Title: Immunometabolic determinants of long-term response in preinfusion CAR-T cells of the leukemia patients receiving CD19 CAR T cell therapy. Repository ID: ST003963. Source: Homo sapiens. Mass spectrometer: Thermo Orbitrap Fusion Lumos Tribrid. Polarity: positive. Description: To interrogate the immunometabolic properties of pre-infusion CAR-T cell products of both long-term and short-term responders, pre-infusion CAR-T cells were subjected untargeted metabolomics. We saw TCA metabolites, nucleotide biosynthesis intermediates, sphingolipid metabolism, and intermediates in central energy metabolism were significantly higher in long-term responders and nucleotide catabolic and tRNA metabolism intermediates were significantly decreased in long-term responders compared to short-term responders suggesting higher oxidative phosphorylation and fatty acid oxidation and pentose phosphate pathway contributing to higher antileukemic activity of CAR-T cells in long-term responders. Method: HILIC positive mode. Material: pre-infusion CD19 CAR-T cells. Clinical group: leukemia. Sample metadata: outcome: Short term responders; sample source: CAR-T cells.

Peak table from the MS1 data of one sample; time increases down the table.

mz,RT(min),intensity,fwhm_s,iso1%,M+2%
140.0818,12.82,3.1e5,4,-,-
122.0713,12.82,1.8e5,5,-,-
163.0977,12.82,9.8e4,3,-,-
131.1178,12.87,7.4e5,4,-,-
74.0964,12.87,7.1e5,17,-,-
83.0603,12.91,7.3e5,22,5,-
131.1178,12.93,7.9e5,5,-,-
343.1736,12.96,8.6e4,97,-,-
98.0711,12.98,4.0e5,2,-,-
83.0603,12.99,6.8e5,5,-,-
140.0817,12.99,2.1e5,3,-,-
131.1178,13.03,7.5e5,3,-,-
74.0964,13.08,8.5e5,18,-,-
214.9837,13.09,8.6e4,66,-,-
83.0603,13.11,7.7e5,5,-,-
115.0865,13.11,5.1e5,23,-,-
101.0709,13.11,4.4e5,3,-,-
110.0712,13.11,2.6e5,4,-,-
122.0713,13.11,2.1e5,2,-,-
86.0838,13.11,1.3e5,4,-,-
119.0814,13.11,1.1e5,4,-,-
140.0818,13.15,2.8e5,4,-,-
101.0709,13.19,5.0e5,2,-,-
140.0818,13.19,3.0e5,2,-,-
110.0712,13.19,2.2e5,2,-,-
131.1178,13.19,7.4e5,4,-,-
282.2217,13.21,9.2e4,54,-,-
74.0964,13.22,9.6e5,3,-,-
98.0712,13.26,9.6e5,3,-,-
115.0865,13.26,5.3e5,32,-,-
110.0712,13.26,2.4e5,3,-,-
85.0396,13.26,1.1e5,14,-,-
101.0709,13.32,5.1e5,4,-,-
74.0964,13.34,9.4e5,6,-,-
140.0818,13.35,3.3e5,4,-,-
87.0804,13.35,9.1e4,42,-,-
124.0523,13.36,9.7e5,20,-,-
387.1994,13.36,9.4e4,90,-,-
131.1178,13.41,6.5e5,2,-,-
268.1041,13.48,5.1e5,131,-,-
310.1148,13.48,3.2e5,130,-,-
154.0724,13.48,9.1e4,65,-,-
293.1747,13.51,8.8e4,12,-,-
114.0913,13.52,5.1e5,54,-,-
83.0603,13.54,9.6e5,18,-,-
101.0709,13.54,5.1e5,3,-,-
140.0818,13.54,4.3e5,2,-,-
122.0713,13.54,2.7e5,4,-,-
110.0712,13.54,2.6e5,2,-,-
539.1638,13.56,8.8e4,233,-,-
123.0553,13.58,8.1e5,4,-,-
83.0603,13.64,8.5e5,8,6,-
122.0713,13.64,2.0e5,4,-,-
149.0822,13.64,1.1e5,3,-,-
202.1078,13.64,1.0e5,12,-,-
112.0868,13.64,9.2e4,3,-,-
179.0928,13.64,8.7e4,3,-,-
113.0709,13.65,6.1e5,5,-,-
140.0818,13.65,3.3e5,5,-,-
131.1178,13.66,6.8e5,83,-,-
178.2840,13.66,1.1e5,11,-,-
124.0523,13.67,9.3e5,4,-,-
140.0818,13.69,2.9e5,3,-,-
83.0603,13.71,8.4e5,3,-,-
123.0553,13.71,8.2e5,22,-,-
101.0709,13.71,5.7e5,4,-,-
138.0913,13.71,4.8e5,43,-,-
86.0838,13.71,1.3e5,3,-,-
119.0815,13.71,1.2e5,5,-,-
124.0523,13.75,9.1e5,3,-,-
113.1072,13.75,9.0e5,13,-,-
114.0913,13.77,4.8e5,12,-,-
83.0603,13.84,1.0e6,8,-,-
101.0709,13.84,4.3e5,2,-,-
140.0818,13.84,3.5e5,3,-,-
122.0713,13.84,2.7e5,3,-,-
163.0978,13.84,2.5e5,4,-,-
110.0712,13.84,2.1e5,3,-,-
114.0913,13.90,5.0e5,10,-,-
283.1752,13.90,8.7e4,38,-,-
186.2314,13.92,8.8e4,10,-,-
140.0818,13.94,4.8e5,3,-,-
110.0712,13.94,4.3e5,3,-,-
391.2841,13.96,8.8e4,21,-,-
113.1072,13.99,8.5e5,6,-,-
123.0553,14.00,7.7e5,16,-,-
124.0523,14.00,9.1e5,16,-,-
99.0552,14.04,9.4e5,5,-,-
96.0556,14.04,1.2e5,8,-,-
237.1850,14.05,9.1e4,113,-,-
140.0818,14.06,4.4e5,5,-,-
120.0556,14.07,8.7e4,9,-,-
344.2067,14.07,8.7e4,27,-,-
124.0523,14.08,8.9e5,14,-,-
110.0712,14.09,3.6e5,5,-,-
122.0713,14.09,3.2e5,7,-,-
166.0975,14.09,1.2e5,9,-,-
249.1486,14.09,1.1e5,56,-,-
311.1477,14.09,1.1e5,63,-,-
399.1994,14.09,1.0e5,48,-,-
351.2163,14.09,1.0e5,74,-,-
213.1121,14.09,1.0e5,108,-,-
339.1796,14.09,9.8e4,22,-,-
186.2119,14.09,9.0e4,46,-,-
127.0753,14.10,1.0e5,50,-,-
101.0709,14.13,9.0e5,2,-,-
112.0869,14.13,2.5e5,3,-,-
126.1025,14.13,2.1e5,10,-,-
76.0393,14.13,1.7e5,4,-,-
101.0345,14.13,1.3e5,2,-,-
153.1135,14.13,1.2e5,7,-,-
256.1544,14.16,9.2e4,114,-,-
140.0818,14.25,3.1e5,2,-,-
122.0713,14.25,2.8e5,2,-,-
126.1025,14.25,9.5e4,3,-,-
279.1589,14.25,8.8e4,72,-,-
112.0869,14.26,1.1e5,5,-,-
178.2853,14.27,3.2e5,3,-,-
114.0913,14.30,6.0e5,28,-,-
197.1283,14.30,9.4e4,14,-,-
113.1072,14.33,1.0e6,15,-,-
178.2835,14.33,1.8e5,20,-,-
269.2112,14.33,1.0e5,109,-,-
202.1436,14.33,9.5e4,7,-,-
169.9659,14.33,8.9e4,20,-,-
226.1439,14.33,8.8e4,7,-,-
105.0698,14.34,1.5e5,75,-,-
219.1379,14.34,8.9e4,39,-,-
236.1645,14.35,8.7e4,33,-,-
122.0713,14.38,3.3e5,2,-,-
110.0712,14.38,3.1e5,2,-,-
141.9833,14.38,8.6e4,9,-,-
113.1072,14.43,8.5e5,4,-,-
101.0709,14.44,6.9e5,2,-,-
113.0709,14.45,8.1e5,4,-,-
81.0447,14.45,8.0e5,9,-,-
140.0817,14.45,5.1e5,3,-,-
122.0713,14.45,4.4e5,3,-,-
110.0712,14.45,4.3e5,3,-,-
163.0977,14.45,3.1e5,3,-,-
126.1025,14.45,1.7e5,6,-,-
96.0555,14.45,9.7e4,6,-,-
394.1545,14.45,8.8e4,10,-,-
366.3001,14.46,9.8e4,76,-,-
113.1072,14.48,9.1e5,4,-,-
370.3316,14.48,9.4e4,27,-,-
285.1697,14.53,9.7e4,84,-,-
97.0647,14.53,5.3e5,126,-,-
109.1011,14.53,2.8e5,128,-,-
355.1741,14.53,8.8e4,26,-,-
86.0838,14.54,1.5e5,4,-,-
119.0815,14.54,1.1e5,5,-,-
332.2068,14.56,1.0e5,83,-,-
254.0242,14.56,8.7e4,26,-,-
101.0709,14.58,6.8e5,3,-,-
110.0712,14.58,4.6e5,6,-,-
76.0393,14.58,1.3e5,12,-,-
101.0345,14.58,1.3e5,5,-,-
114.0913,14.59,6.3e5,14,-,-
139.0753,14.59,2.4e5,119,-,-
153.0910,14.59,1.9e5,128,-,-
346.1858,14.59,9.9e4,91,-,-
238.1438,14.59,9.1e4,27,-,-
184.2062,14.59,8.8e4,3,-,-
140.0818,14.60,4.9e5,3,-,-
122.0713,14.60,3.1e5,3,-,-
163.0978,14.60,3.1e5,8,-,-
126.1025,14.60,1.8e5,5,-,-
149.0823,14.60,1.8e5,6,-,-
136.0868,14.60,1.7e5,4,-,-
112.0869,14.60,1.7e5,7,-,-
179.0928,14.60,1.3e5,6,-,-
137.0821,14.60,1.2e5,7,-,-
166.0975,14.60,1.1e5,11,-,-
235.1329,14.65,1.0e5,70,-,-
72.0807,14.69,8.6e4,9,-,-
113.1072,14.70,9.6e5,12,-,-
197.1283,14.71,8.7e4,25,-,-
98.0712,14.72,6.0e5,3,-,-
124.0523,14.75,8.4e5,18,-,-
138.0913,14.75,7.9e5,65,-,-
114.0913,14.75,6.9e5,8,-,-
186.2119,14.75,9.7e4,19,-,-
385.2209,14.75,9.2e4,9,-,-
468.3890,14.75,8.7e4,5,-,-
146.1540,14.75,8.7e4,11,-,-
266.1388,14.76,9.7e4,5,-,-
450.2697,14.76,9.5e4,28,-,-
680.4796,14.76,8.9e4,14,-,-
113.1072,14.77,8.7e5,6,-,-
136.0756,14.78,9.4e4,25,-,-
387.1994,14.79,1.5e5,9,-,-
385.1838,14.79,1.4e5,5,-,-
122.0812,14.79,1.4e5,9,-,-
190.9573,14.79,1.3e5,12,-,-
173.0783,14.79,1.3e5,4,-,-
311.1477,14.79,1.3e5,12,-,-
351.1789,14.79,1.0e5,17,-,-
266.1732,14.79,9.3e4,8,-,-
214.9836,14.79,9.1e4,2,-,-
